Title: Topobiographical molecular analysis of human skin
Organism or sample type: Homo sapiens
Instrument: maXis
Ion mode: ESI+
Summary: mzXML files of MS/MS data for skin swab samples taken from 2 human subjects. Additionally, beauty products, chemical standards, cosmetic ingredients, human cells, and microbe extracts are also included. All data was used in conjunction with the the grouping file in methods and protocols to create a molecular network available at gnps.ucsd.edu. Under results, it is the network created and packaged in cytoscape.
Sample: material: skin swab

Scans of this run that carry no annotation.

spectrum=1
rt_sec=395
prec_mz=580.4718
- 133.088, 230
- 177.117, 188
- 261.108, 204
- 289.160, 188
- 337.108, 288
- 481.289, 246
- 571.901, 999
- 572.403, 784
- 572.898, 214
- 574.382, 298
- 574.880, 309
- 577.419, 267
- 578.322, 194
- 578.419, 272
//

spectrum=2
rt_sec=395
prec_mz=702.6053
- 133.087, 227
- 177.113, 278
- 221.136, 121
- 271.264, 103
- 309.188, 77
- 315.290, 152
- 503.306, 121
- 587.407, 170
- 605.421, 594
- 606.424, 216
- 607.430, 75
- 685.507, 999
- 686.514, 410
- 687.504, 86
//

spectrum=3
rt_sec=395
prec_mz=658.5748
- 133.085, 191
- 177.111, 104
- 221.136, 103
- 227.238, 84
- 271.260, 104
- 315.290, 96
- 359.318, 84
- 441.273, 91
- 459.277, 209
- 561.396, 138
- 562.400, 100
- 641.481, 999
- 642.484, 525
- 656.488, 78
//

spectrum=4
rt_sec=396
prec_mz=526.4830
- 133.085, 273
- 146.095, 65
- 177.111, 220
- 221.139, 126
- 283.177, 65
- 309.189, 82
- 315.286, 107
- 327.201, 335
- 328.203, 71
- 428.258, 129
- 505.305, 80
- 509.404, 999
- 510.406, 289
- 511.408, 129
//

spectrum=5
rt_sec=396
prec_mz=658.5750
- 133.086, 202
- 177.112, 237
- 183.211, 77
- 221.137, 115
- 265.165, 141
- 271.262, 138
- 309.194, 92
- 315.289, 151
- 459.282, 168
- 561.387, 96
- 568.852, 70
- 641.481, 999
- 642.485, 388
- 643.484, 110
//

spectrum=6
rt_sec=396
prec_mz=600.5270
- 133.086, 273
- 177.113, 164
- 178.114, 63
- 221.140, 73
- 257.246, 130
- 265.165, 64
- 301.273, 54
- 309.189, 54
- 415.255, 191
- 583.441, 999
- 584.445, 354
- 585.445, 89
- 593.910, 54
- 597.455, 77
//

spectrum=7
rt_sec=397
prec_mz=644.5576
- 133.086, 292
- 169.194, 144
- 177.111, 322
- 221.135, 442
- 265.165, 272
- 271.259, 164
- 365.128, 178
- 429.367, 231
- 459.276, 272
- 562.409, 161
- 627.467, 999
- 628.475, 315
- 641.481, 255
- 642.487, 412
//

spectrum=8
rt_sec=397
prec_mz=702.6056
- 133.086, 299
- 163.072, 154
- 175.091, 157
- 177.115, 427
- 183.208, 215
- 221.139, 293
- 309.187, 157
- 315.291, 165
- 365.137, 369
- 503.304, 258
- 605.421, 935
- 606.426, 340
- 685.508, 999
- 686.509, 540
//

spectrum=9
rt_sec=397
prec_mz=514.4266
- 133.085, 222
- 289.154, 109
- 406.246, 95
- 414.763, 191
- 417.238, 97
- 417.738, 67
- 495.389, 96
- 505.862, 999
- 506.363, 373
- 506.867, 172
- 507.353, 66
- 508.338, 325
- 508.848, 162
- 512.415, 457
//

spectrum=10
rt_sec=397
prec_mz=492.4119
- 133.086, 212
- 177.110, 124
- 289.159, 84
- 384.239, 137
- 392.745, 201
- 393.256, 76
- 395.228, 135
- 395.731, 73
- 475.833, 80
- 483.849, 999
- 484.351, 573
- 484.852, 206
- 486.327, 674
- 486.828, 301
//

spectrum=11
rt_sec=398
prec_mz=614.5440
- 117.091, 59
- 133.086, 108
- 173.155, 64
- 177.112, 155
- 183.210, 59
- 221.137, 127
- 265.163, 57
- 271.266, 63
- 315.287, 124
- 371.226, 60
- 415.254, 265
- 597.457, 999
- 598.460, 327
- 599.464, 141
//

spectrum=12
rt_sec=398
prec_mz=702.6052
- 133.085, 185
- 177.110, 86
- 221.137, 80
- 265.164, 94
- 315.289, 159
- 353.213, 98
- 365.132, 84
- 485.294, 84
- 503.300, 98
- 605.425, 118
- 641.487, 84
- 685.511, 999
- 686.514, 410
- 687.512, 78
//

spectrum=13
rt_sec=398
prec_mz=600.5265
- 117.092, 237
- 133.086, 519
- 177.113, 453
- 221.139, 276
- 320.752, 254
- 327.200, 281
- 416.256, 248
- 502.815, 248
- 503.316, 232
- 583.437, 999
- 584.444, 513
- 593.910, 342
- 597.450, 414
- 598.464, 392
//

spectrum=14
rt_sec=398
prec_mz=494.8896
- 133.086, 356
- 177.110, 156
- 199.126, 174
- 221.140, 136
- 392.746, 321
- 483.848, 792
- 484.352, 451
- 484.847, 249
- 485.350, 151
- 486.329, 356
- 486.826, 284
- 492.364, 999
- 492.863, 459
- 493.365, 243
//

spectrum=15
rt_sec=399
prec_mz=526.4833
- 127.147, 29
- 133.086, 148
- 177.113, 134
- 221.137, 71
- 265.163, 46
- 271.263, 42
- 283.184, 28
- 315.287, 70
- 327.201, 408
- 328.205, 80
- 421.353, 38
- 509.404, 999
- 510.406, 335
- 511.408, 69
//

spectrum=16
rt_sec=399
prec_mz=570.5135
- 133.085, 176
- 177.112, 127
- 183.210, 45
- 221.139, 100
- 271.261, 59
- 272.272, 47
- 315.288, 65
- 316.289, 47
- 359.314, 48
- 371.228, 291
- 372.231, 62
- 553.430, 999
- 554.435, 275
- 555.440, 63
//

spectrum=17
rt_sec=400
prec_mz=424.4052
- 133.085, 329
- 134.090, 51
- 169.197, 72
- 177.112, 140
- 195.121, 48
- 213.221, 66
- 221.140, 53
- 239.148, 398
- 240.154, 61
- 257.251, 94
- 301.275, 91
- 407.337, 999
- 408.340, 167
- 409.345, 68
//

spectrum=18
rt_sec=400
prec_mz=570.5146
- 133.086, 219
- 161.120, 75
- 177.113, 152
- 183.210, 92
- 221.140, 103
- 265.162, 91
- 271.266, 72
- 309.195, 65
- 315.291, 130
- 327.203, 92
- 371.227, 436
- 553.432, 999
- 554.435, 286
- 555.442, 91
//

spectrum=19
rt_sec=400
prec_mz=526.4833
- 127.149, 34
- 133.086, 188
- 177.112, 86
- 183.213, 50
- 221.138, 119
- 265.163, 62
- 271.261, 70
- 309.194, 41
- 315.287, 39
- 327.201, 468
- 328.206, 82
- 509.404, 999
- 510.406, 350
- 511.412, 100
//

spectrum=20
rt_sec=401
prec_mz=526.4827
- 133.086, 186
- 177.112, 240
- 183.210, 39
- 221.139, 122
- 239.148, 46
- 271.261, 79
- 315.288, 61
- 327.201, 452
- 328.204, 82
- 329.207, 50
- 421.350, 37
- 509.404, 999
- 510.408, 427
- 511.415, 77
//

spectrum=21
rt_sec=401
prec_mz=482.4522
- 133.086, 224
- 177.110, 128
- 183.213, 68
- 195.123, 40
- 221.138, 51
- 271.262, 65
- 283.175, 523
- 284.178, 90
- 285.180, 33
- 315.290, 44
- 421.348, 40
- 465.378, 999
- 466.382, 210
- 467.386, 52
//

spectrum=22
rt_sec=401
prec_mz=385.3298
- 102.065, 511
- 117.010, 644
- 125.081, 511
- 133.086, 999
- 145.013, 489
- 163.025, 489
- 166.095, 533
- 221.145, 622
- 233.074, 622
- 243.061, 489
- 271.272, 511
- 274.167, 555
- 280.852, 489
- 378.200, 489
//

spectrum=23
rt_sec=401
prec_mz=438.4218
- 133.086, 201
- 155.098, 56
- 177.113, 137
- 183.208, 103
- 210.115, 61
- 221.138, 61
- 239.150, 809
- 240.154, 121
- 271.263, 57
- 315.283, 52
- 406.258, 54
- 421.351, 999
- 422.355, 226
- 423.359, 87
//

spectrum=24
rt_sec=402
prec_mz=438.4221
- 113.133, 44
- 133.086, 215
- 134.090, 39
- 177.112, 139
- 183.208, 36
- 221.135, 54
- 227.235, 40
- 239.148, 806
- 240.155, 94
- 271.263, 53
- 340.201, 44
- 421.353, 999
- 422.359, 265
- 423.360, 58
//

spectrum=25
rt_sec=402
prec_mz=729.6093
- 117.089, 201
- 127.146, 183
- 133.086, 988
- 175.097, 233
- 177.112, 999
- 183.211, 381
- 219.121, 194
- 221.140, 485
- 265.163, 427
- 309.191, 585
- 315.289, 241
- 353.215, 255
- 397.242, 190
- 547.330, 330
//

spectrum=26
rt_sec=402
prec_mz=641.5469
- 133.085, 725
- 177.111, 591
- 221.140, 405
- 265.166, 330
- 271.263, 292
- 309.188, 229
- 315.289, 380
- 325.200, 999
- 326.205, 377
- 327.201, 239
- 337.104, 907
- 338.106, 270
- 459.277, 816
- 460.279, 239
//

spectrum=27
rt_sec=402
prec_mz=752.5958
- 95.084, 223
- 133.084, 231
- 147.017, 223
- 168.061, 239
- 178.116, 239
- 266.168, 231
- 643.258, 223
- 731.544, 388
- 732.531, 231
- 746.187, 223
- 748.563, 999
- 749.570, 842
- 750.570, 487
- 750.951, 239
//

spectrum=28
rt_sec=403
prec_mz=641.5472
- 131.070, 157
- 133.086, 527
- 177.111, 487
- 221.137, 286
- 265.162, 324
- 271.263, 148
- 309.188, 193
- 315.290, 233
- 325.199, 999
- 326.199, 224
- 337.105, 811
- 338.108, 341
- 341.171, 201
- 459.276, 510
//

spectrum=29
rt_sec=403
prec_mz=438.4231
- 133.086, 329
- 151.095, 52
- 177.111, 129
- 183.212, 143
- 195.122, 73
- 221.137, 60
- 239.148, 997
- 240.152, 132
- 241.156, 50
- 271.260, 52
- 315.291, 49
- 421.352, 999
- 422.355, 327
- 423.359, 69
//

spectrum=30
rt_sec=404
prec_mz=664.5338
- 163.075, 123
- 325.199, 677
- 326.202, 231
- 365.135, 999
- 366.138, 311
- 416.260, 86
- 644.491, 143
- 660.510, 146
- 661.520, 268
//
